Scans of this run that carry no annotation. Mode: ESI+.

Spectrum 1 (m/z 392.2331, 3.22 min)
115.0539 (3), 121.0346 (2), 137.0610 (3), 145.0037 (3), 147.0462 (4), 147.0853 (2), 153.0739 (2), 158.1000 (3), 160.0628 (15), 172.0601 (21), 173.0710 (5), 177.0896 (7), 186.0747 (2), 188.0585 (4), 189.0633 (6), 190.0652 (3), 219.1286 (3), 233.1469 (3), 241.0956 (2), 242.1431 (4), 246.1484 (3), 260.1088 (3), 260.1506 (100), 261.0493 (3), 261.1523 (16), 270.1457 (3), 376.2193 (2), 392.2345 (3)

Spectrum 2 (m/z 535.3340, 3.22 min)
103.0387 (13), 109.1001 (11), 123.0809 (10), 123.1189 (12), 135.1194 (15), 137.0596 (13), 149.1294 (14), 151.0388 (21), 171.1101 (10), 181.0486 (34), 182.0579 (10), 193.1573 (12), 209.1535 (16), 211.1671 (13), 249.1420 (11), 265.1362 (13), 267.1575 (100), 267.2071 (15), 268.1598 (10), 279.1164 (10), 289.1049 (13), 291.1244 (26), 293.1372 (29), 294.1346 (11), 295.1039 (13), 295.1540 (17), 297.1702 (11), 307.1545 (16)

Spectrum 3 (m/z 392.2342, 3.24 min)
104.9579 (4), 125.0237 (4), 133.0497 (6), 137.0574 (11), 140.0539 (5), 143.0826 (5), 150.0294 (4), 151.0713 (8), 160.0616 (25), 161.0624 (7), 162.0661 (4), 167.0718 (11), 172.0639 (11), 173.0364 (4), 175.0747 (6), 177.0915 (12), 186.0758 (5), 188.0592 (6), 189.0672 (14), 193.0901 (7), 219.1049 (5), 233.0758 (5), 242.1437 (8), 260.1511 (100), 261.1534 (15), 262.1566 (4), 267.1081 (4), 283.1162 (5)

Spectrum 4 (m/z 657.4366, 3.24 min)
63.8825 (19), 96.9064 (19), 137.0621 (23), 149.0988 (25), 151.0391 (51), 177.0458 (19), 181.0504 (100), 190.1001 (24), 209.1144 (25), 219.0983 (27), 236.1408 (23), 239.1245 (26), 241.1016 (19), 249.1085 (27), 267.1566 (37), 271.0975 (19), 277.0858 (25), 289.1235 (26), 309.1695 (22), 323.1436 (24), 325.2109 (20), 327.1483 (27), 369.2275 (25), 393.1792 (24), 409.1695 (19), 415.2456 (22), 655.2594 (33), 655.3145 (21)

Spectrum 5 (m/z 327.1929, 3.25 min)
91.0544 (17), 96.0450 (17), 102.0488 (17), 103.0516 (23), 104.0594 (18), 106.0752 (17), 115.0546 (46), 121.0270 (26), 121.0694 (18), 122.0351 (59), 129.0702 (28), 130.0426 (17), 133.0644 (32), 137.0602 (100), 145.0994 (28), 149.0941 (30), 155.0691 (17), 159.1166 (17), 163.1338 (22), 167.0313 (25), 175.0394 (26), 183.1111 (17), 187.1179 (16), 191.0884 (17), 216.0408 (18), 261.1295 (19), 269.2051 (17), 325.1983 (62)

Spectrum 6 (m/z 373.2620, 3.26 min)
107.0852 (37), 109.0652 (20), 109.1004 (61), 111.0831 (23), 119.0836 (30), 121.1007 (22), 122.0717 (23), 123.0797 (33), 129.0715 (17), 133.1005 (22), 135.1190 (100), 137.0587 (29), 137.0923 (33), 143.0837 (18), 145.0991 (22), 149.1313 (18), 151.1142 (42), 151.1467 (21), 163.1451 (21), 165.1243 (21), 175.0353 (18), 175.1468 (24), 185.1185 (17), 191.1503 (23), 193.1595 (77), 211.1704 (42), 212.1727 (20), 301.1375 (17)

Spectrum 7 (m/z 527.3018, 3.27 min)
103.0546 (8), 109.0639 (8), 122.0359 (15), 131.0516 (18), 133.0660 (19), 135.0455 (10), 137.0603 (100), 138.0609 (8), 145.0646 (12), 147.0429 (11), 151.0757 (12), 153.0566 (8), 161.0615 (12), 163.0732 (50), 175.0720 (11), 181.0487 (13), 189.0939 (11), 203.1065 (14), 236.1152 (8), 267.1568 (76), 268.1585 (18), 269.1662 (10), 281.1373 (10), 295.1338 (17), 327.1625 (19), 328.1662 (9), 367.2035 (9), 525.2159 (10)

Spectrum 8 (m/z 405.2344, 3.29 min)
103.0535 (15), 105.0699 (22), 107.0488 (17), 107.0894 (24), 115.0522 (20), 123.0450 (38), 131.0855 (22), 132.0641 (15), 135.0479 (16), 144.0879 (15), 145.0692 (15), 147.0449 (20), 159.0364 (21), 167.0294 (20), 167.0706 (100), 168.0805 (17), 173.0588 (17), 181.0815 (16), 193.0841 (34), 216.0613 (16), 219.0776 (17), 219.1006 (15), 223.0990 (21), 243.0911 (16), 247.0945 (18), 263.0836 (16), 267.0333 (15), 405.2343 (22)

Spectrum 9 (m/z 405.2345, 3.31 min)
103.0515 (13), 105.0695 (16), 110.0355 (12), 123.0405 (34), 124.0471 (28), 131.0468 (18), 135.0829 (14), 142.1039 (14), 142.1774 (14), 151.0424 (23), 151.0712 (16), 152.0482 (15), 163.0744 (24), 163.1108 (23), 167.0712 (100), 168.0748 (32), 180.0838 (17), 183.1036 (15), 186.0747 (13), 187.0724 (16), 191.1679 (14), 193.0850 (24), 205.0967 (13), 219.0391 (13), 219.0975 (24), 241.1403 (13), 389.1936 (19), 391.2193 (18)

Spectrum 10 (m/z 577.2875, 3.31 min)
109.0621 (31), 149.0968 (29), 151.0380 (37), 167.0690 (50), 167.0928 (28), 181.0501 (63), 184.0748 (28), 188.0800 (38), 234.0950 (33), 243.0823 (35), 267.1537 (63), 285.1306 (34), 293.1326 (46), 295.1117 (35), 295.1471 (30), 307.1499 (100), 309.1666 (33), 317.1364 (29), 319.1001 (28), 319.1556 (35), 333.1674 (48), 337.0897 (29), 337.1611 (33), 339.1743 (28), 351.1528 (30), 351.1786 (33), 417.1550 (29), 445.1842 (30)

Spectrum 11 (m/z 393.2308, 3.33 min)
103.0511 (16), 111.0453 (16), 121.0655 (20), 123.0421 (41), 130.0719 (17), 132.0456 (14), 136.0770 (16), 137.0612 (22), 149.0239 (23), 151.0380 (22), 156.1055 (15), 163.0772 (29), 167.0706 (100), 168.0714 (19), 176.1075 (16), 181.0849 (17), 185.0307 (16), 185.1144 (19), 203.0144 (18), 213.0899 (14), 230.1318 (15), 247.1380 (16), 255.7745 (14), 264.1440 (25), 323.1442 (18), 375.1726 (23), 377.1870 (23), 391.1682 (18)

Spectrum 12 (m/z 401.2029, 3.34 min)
144.0559 (41), 152.0523 (57), 156.0567 (91), 167.0706 (100), 187.0739 (62), 202.0709 (90), 203.0647 (43), 208.0551 (67), 217.0841 (53), 219.0780 (61), 235.0779 (70), 237.0891 (76), 247.0813 (40), 248.0818 (49), 249.0950 (45), 254.0590 (47), 265.0770 (66), 269.0815 (44), 271.0990 (53), 279.0702 (66), 293.0804 (44), 295.0662 (45), 296.1031 (41), 311.1308 (40), 315.0863 (54), 321.0805 (47), 322.1171 (44), 354.1117 (52)

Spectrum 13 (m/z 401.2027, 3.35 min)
107.0491 (39), 144.0588 (42), 156.0551 (75), 159.0803 (46), 167.0712 (61), 205.0874 (54), 209.0595 (44), 217.0845 (100), 218.0777 (45), 219.0831 (82), 221.0589 (41), 233.0880 (67), 249.0560 (44), 264.0792 (37), 269.0785 (41), 270.0879 (43), 271.0976 (98), 272.0845 (38), 273.0932 (45), 276.0763 (46), 279.1011 (39), 282.0858 (41), 293.0750 (48), 315.0890 (93), 316.0956 (39), 330.1133 (49), 338.0890 (37), 343.1168 (59)

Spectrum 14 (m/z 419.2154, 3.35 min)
103.0537 (11), 115.0537 (29), 117.0699 (28), 128.0619 (11), 129.0685 (10), 144.0554 (10), 145.0645 (71), 155.0613 (10), 156.0570 (29), 157.0613 (11), 159.0796 (9), 167.0707 (64), 173.0601 (100), 174.0640 (15), 190.0630 (66), 191.0668 (14), 202.0623 (21), 203.0699 (15), 205.0858 (51), 206.0890 (12), 208.0534 (8), 217.0860 (83), 218.0876 (14), 235.0939 (13), 269.0787 (12), 315.0844 (28), 316.0871 (9), 330.1093 (19)

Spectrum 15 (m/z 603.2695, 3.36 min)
123.0467 (29), 137.0592 (59), 138.0663 (36), 165.0544 (47), 167.0704 (33), 173.0603 (29), 181.0473 (81), 184.0512 (33), 185.0417 (39), 197.0864 (44), 205.0795 (35), 205.1023 (32), 209.1173 (31), 261.1048 (37), 263.1221 (35), 265.1417 (46), 269.1210 (31), 285.0699 (40), 307.1506 (100), 309.1776 (31), 319.1422 (29), 323.1785 (36), 331.1151 (42), 341.1595 (30), 395.2028 (65), 426.1267 (32), 440.1443 (51), 441.1502 (93)

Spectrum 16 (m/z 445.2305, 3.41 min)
74.1082 (57), 95.0556 (53), 115.9666 (63), 123.0791 (55), 134.0320 (65), 135.0736 (58), 147.0461 (89), 149.0713 (62), 151.0442 (75), 151.1153 (56), 162.9877 (53), 163.1172 (56), 173.0848 (57), 175.1064 (63), 180.1373 (61), 195.0228 (56), 198.0978 (53), 210.1079 (55), 216.0847 (81), 229.0203 (56), 232.0850 (54), 235.0964 (55), 263.0675 (72), 265.1495 (61), 266.1696 (54), 274.0522 (54), 283.1472 (100), 295.1192 (54)

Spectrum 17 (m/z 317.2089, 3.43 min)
58.0067 (8), 85.0413 (7), 87.1206 (7), 98.9925 (8), 105.0712 (22), 107.0500 (100), 108.0530 (14), 116.0608 (8), 119.0471 (12), 119.0816 (11), 123.0403 (7), 132.0549 (7), 133.0651 (31), 139.0462 (7), 141.0709 (7), 145.0874 (8), 147.0464 (7), 147.0813 (10), 159.1191 (9), 161.0950 (10), 165.0187 (44), 165.0801 (8), 167.0324 (43), 168.0365 (11), 181.9558 (7), 188.1530 (8), 211.0685 (10), 221.1239 (7)

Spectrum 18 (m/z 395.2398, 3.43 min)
92.0590 (23), 95.0501 (24), 99.0578 (22), 135.1047 (23), 137.0625 (32), 145.0696 (22), 151.0778 (30), 153.0726 (24), 160.9177 (26), 163.0773 (25), 167.0725 (51), 193.1263 (23), 195.0991 (33), 201.1010 (24), 209.1162 (22), 211.0955 (100), 220.1374 (22), 224.0789 (22), 227.0671 (36), 229.0896 (25), 245.0671 (31), 257.1282 (24), 262.1595 (33), 289.1392 (25), 332.2191 (32), 375.1792 (26), 378.2106 (24), 393.1869 (71)

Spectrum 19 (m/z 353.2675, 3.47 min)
95.0516 (12), 103.0504 (12), 105.0725 (16), 109.0644 (14), 121.0675 (21), 123.8523 (13), 130.0696 (14), 132.0479 (13), 132.0867 (13), 135.0800 (14), 139.0577 (13), 157.1161 (19), 161.0941 (13), 164.1067 (13), 165.1015 (13), 183.1028 (29), 185.1275 (20), 189.0731 (14), 209.0803 (21), 213.0882 (13), 251.1240 (13), 267.1304 (13), 333.1712 (36), 334.1840 (13), 335.2155 (43), 336.2197 (17), 351.1790 (100), 351.2132 (82)

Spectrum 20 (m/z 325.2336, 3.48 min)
53.0627 (32), 110.9657 (34), 115.0532 (48), 121.0676 (32), 123.0819 (33), 131.0831 (40), 135.0782 (32), 137.0298 (32), 144.0686 (33), 146.0325 (33), 147.0813 (34), 156.0896 (32), 161.1314 (32), 163.0865 (40), 165.0989 (56), 168.0477 (32), 181.0483 (44), 181.1250 (35), 189.1297 (33), 196.0848 (36), 204.1039 (32), 210.1826 (32), 291.1957 (32), 305.1360 (33), 307.2237 (36), 319.0926 (35), 323.1370 (41), 323.1823 (100)

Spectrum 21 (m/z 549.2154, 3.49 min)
74.9958 (20), 98.9429 (19), 131.0853 (19), 153.0671 (19), 155.0790 (28), 181.0501 (44), 182.0641 (19), 193.1128 (20), 197.0872 (19), 207.1081 (21), 219.1155 (19), 221.0504 (23), 255.1197 (18), 265.1432 (22), 267.1542 (41), 281.1398 (19), 283.1522 (33), 289.1314 (24), 305.1342 (41), 307.1498 (100), 309.1601 (21), 311.1772 (20), 331.1994 (20), 337.1333 (22), 339.1664 (30), 495.3019 (20), 547.1779 (28), 547.2587 (31)

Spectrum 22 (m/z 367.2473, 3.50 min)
54.0348 (17), 95.0495 (17), 128.0612 (16), 130.0753 (16), 131.0489 (18), 143.0924 (16), 149.0954 (23), 153.0912 (17), 159.0863 (16), 176.1471 (24), 186.1261 (16), 189.0986 (17), 189.1387 (17), 190.1217 (17), 193.0475 (16), 210.1220 (18), 239.0892 (18), 249.1503 (21), 273.1459 (28), 281.1418 (16), 309.1722 (30), 309.2045 (23), 335.1900 (17), 347.1778 (19), 349.1965 (63), 350.2014 (33), 365.1922 (100), 365.2499 (20)

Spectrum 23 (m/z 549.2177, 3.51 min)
137.0578 (42), 138.0653 (40), 179.1075 (43), 181.0484 (100), 206.0558 (39), 215.1384 (38), 220.0294 (67), 249.1450 (44), 265.1387 (44), 267.1563 (80), 277.1046 (41), 278.0994 (37), 283.0724 (43), 291.1255 (37), 295.1552 (42), 307.1158 (38), 307.1456 (52), 323.1759 (49), 337.1614 (49), 365.0854 (38), 365.1358 (76), 365.1941 (84), 366.0874 (44), 367.2102 (64), 368.2058 (40), 519.1256 (49), 534.3055 (39), 547.1663 (47)

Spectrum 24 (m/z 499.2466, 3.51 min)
105.0701 (65), 107.0518 (66), 131.0856 (41), 133.1012 (40), 145.1044 (58), 151.0410 (100), 161.0969 (61), 171.1190 (41), 179.0782 (39), 191.0662 (39), 229.0438 (39), 233.1153 (43), 237.1120 (61), 247.1599 (39), 259.0905 (76), 263.1271 (40), 299.0771 (47), 319.1449 (48), 337.1426 (45), 353.1434 (42), 391.9848 (39), 393.9242 (42), 435.2675 (45), 439.1844 (40), 482.2346 (52), 496.2524 (53), 497.2311 (88), 497.2610 (61)

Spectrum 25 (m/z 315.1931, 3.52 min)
80.0446 (4), 95.8696 (4), 105.0697 (22), 106.0741 (4), 107.0487 (100), 108.0530 (13), 117.9903 (4), 123.0681 (3), 125.0681 (4), 131.0511 (6), 131.0887 (4), 133.0646 (15), 133.0968 (6), 144.0759 (3), 151.0598 (6), 159.0864 (3), 161.8775 (5), 165.0964 (4), 173.0990 (5), 177.1012 (5), 178.0833 (5), 191.0887 (4), 198.0781 (4), 211.0715 (5), 218.0746 (4), 221.0616 (4), 237.0900 (4), 250.1891 (4)

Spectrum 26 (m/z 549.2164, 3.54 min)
103.0536 (23), 137.0588 (26), 165.0915 (23), 168.0705 (27), 207.0980 (26), 220.0334 (20), 233.1123 (19), 239.0742 (20), 251.1181 (23), 267.1223 (20), 267.1570 (26), 277.1306 (21), 291.1559 (31), 305.1342 (30), 307.1528 (29), 323.1902 (26), 337.1963 (27), 338.1978 (23), 365.1365 (45), 365.1928 (100), 367.1721 (38), 367.2054 (64), 368.2123 (29), 369.1748 (18), 419.2164 (19), 519.0966 (19), 535.3274 (28), 547.2266 (23)

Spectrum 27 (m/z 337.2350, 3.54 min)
103.0597 (29), 113.0578 (30), 117.0694 (41), 123.0792 (31), 131.0887 (49), 142.0756 (48), 142.9373 (34), 145.1257 (36), 146.1144 (35), 151.0591 (31), 159.0489 (32), 172.0969 (36), 172.1143 (29), 189.1718 (29), 195.1006 (43), 205.0912 (29), 207.1313 (29), 209.0917 (27), 214.0783 (35), 217.0826 (44), 252.0043 (28), 260.1535 (29), 279.1530 (37), 319.1888 (100), 320.1949 (36), 321.1650 (36), 335.1463 (50), 335.1783 (82)

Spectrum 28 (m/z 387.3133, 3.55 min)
85.9626 (1), 104.0229 (1), 104.9233 (2), 111.0748 (1), 135.1555 (2), 137.0649 (3), 137.0975 (3), 140.9402 (2), 144.1691 (1), 165.0468 (2), 165.0710 (2), 167.0705 (2), 167.1161 (1), 178.1203 (20), 179.1215 (3), 203.0639 (2), 205.0733 (1), 205.1318 (100), 206.1346 (12), 207.0981 (2), 212.0986 (1), 227.0925 (2), 229.1618 (1), 243.0229 (1), 269.0779 (2), 290.2099 (2), 293.8835 (3), 309.0742 (2)

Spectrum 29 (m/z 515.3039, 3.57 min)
95.0517 (19), 105.0695 (28), 107.0859 (38), 109.0648 (19), 118.0724 (19), 119.0848 (29), 121.0997 (36), 122.0695 (19), 127.0377 (21), 133.1003 (100), 135.0777 (26), 137.0958 (78), 149.0578 (20), 149.1327 (47), 151.0392 (26), 175.1478 (21), 191.1426 (80), 192.1452 (34), 211.1707 (21), 219.1440 (19), 225.1493 (20), 233.0803 (25), 305.1319 (58), 307.1878 (23), 309.1676 (20), 333.1255 (19), 335.1807 (60), 337.2019 (29)

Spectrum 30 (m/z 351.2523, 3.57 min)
106.0792 (18), 107.0440 (17), 107.0859 (18), 109.0627 (31), 117.0719 (19), 121.0612 (17), 139.0812 (20), 141.0865 (17), 156.0934 (17), 157.0812 (19), 165.0887 (18), 175.1078 (17), 183.0678 (23), 193.1222 (17), 207.1350 (17), 233.1554 (18), 237.1149 (35), 251.1262 (34), 271.1300 (17), 273.1507 (17), 291.0402 (19), 293.1703 (22), 294.1389 (17), 333.2019 (100), 334.2044 (39), 337.0459 (18), 349.1580 (32), 349.1973 (45)

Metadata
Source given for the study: LapTop
MS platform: maXis
Study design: 47 runs from 96-well plate positions, measured on a maXis instrument.
Dataset: LapTop v2
Repository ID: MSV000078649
